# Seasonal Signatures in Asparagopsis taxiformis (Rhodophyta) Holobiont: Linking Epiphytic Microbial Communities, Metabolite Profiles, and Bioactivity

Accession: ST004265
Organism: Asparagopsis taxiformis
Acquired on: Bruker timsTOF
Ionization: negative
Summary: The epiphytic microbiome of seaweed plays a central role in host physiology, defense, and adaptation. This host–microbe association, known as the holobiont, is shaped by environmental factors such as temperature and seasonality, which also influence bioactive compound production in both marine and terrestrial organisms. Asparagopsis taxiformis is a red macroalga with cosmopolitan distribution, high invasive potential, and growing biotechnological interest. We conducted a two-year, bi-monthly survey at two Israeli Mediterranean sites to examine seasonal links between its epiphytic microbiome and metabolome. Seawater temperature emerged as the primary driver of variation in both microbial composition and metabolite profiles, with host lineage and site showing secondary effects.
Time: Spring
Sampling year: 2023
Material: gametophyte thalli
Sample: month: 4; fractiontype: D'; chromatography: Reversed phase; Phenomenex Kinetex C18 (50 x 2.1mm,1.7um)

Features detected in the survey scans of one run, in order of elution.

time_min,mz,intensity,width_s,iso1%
6.09,416.7214,3.0e3,6,-
6.09,414.7237,2.8e3,6,-
6.12,209.1550,2.1e3,10,-
6.14,211.1707,2.9e3,5,-
6.14,299.1630,2.1e3,5,-
6.16,206.9304,3.5e3,7,-
6.16,208.9280,3.3e3,7,-
6.16,281.1737,1.8e3,19,-
6.16,367.2494,1.6e3,10,-
6.18,282.9567,4.1e3,8,-
6.18,280.9589,2.7e3,7,-
6.18,434.8445,1.4e3,17,-
6.21,520.6921,4.0e3,7,-
6.21,574.5010,3.9e3,7,-
6.21,570.5045,3.7e3,8,-
6.21,300.8183,3.4e3,7,-
6.21,252.8331,3.3e3,6,-
6.21,296.8230,3.1e3,6,-
6.21,522.6891,3.1e3,6,-
6.21,518.6935,2.3e3,6,-
6.23,318.7422,2.3e3,6,-
6.25,277.1449,1.7e3,10,-
6.28,352.2132,3.5e3,5,-
6.28,372.1180,3.1e3,5,-
6.28,644.5546,2.6e3,5,-
6.28,642.5578,2.5e3,6,-
6.28,244.8281,2.1e3,14,-
6.28,184.9681,1.4e3,12,-
6.30,350.8706,2.2e3,125,-
6.30,506.8328,2.0e3,55,-
6.30,194.9061,1.3e3,21,-
6.30,250.7535,1.2e3,8,-
6.32,714.5137,1.9e3,5,-
6.32,712.5143,1.7e3,4,-
6.32,494.6733,1.5e3,32,-
6.34,239.0602,3.6e3,5,-
6.34,162.9602,3.0e3,145,-
6.34,592.6069,1.5e3,16,-
6.34,664.5981,1.3e3,4,-
6.36,622.5586,2.1e3,5,-
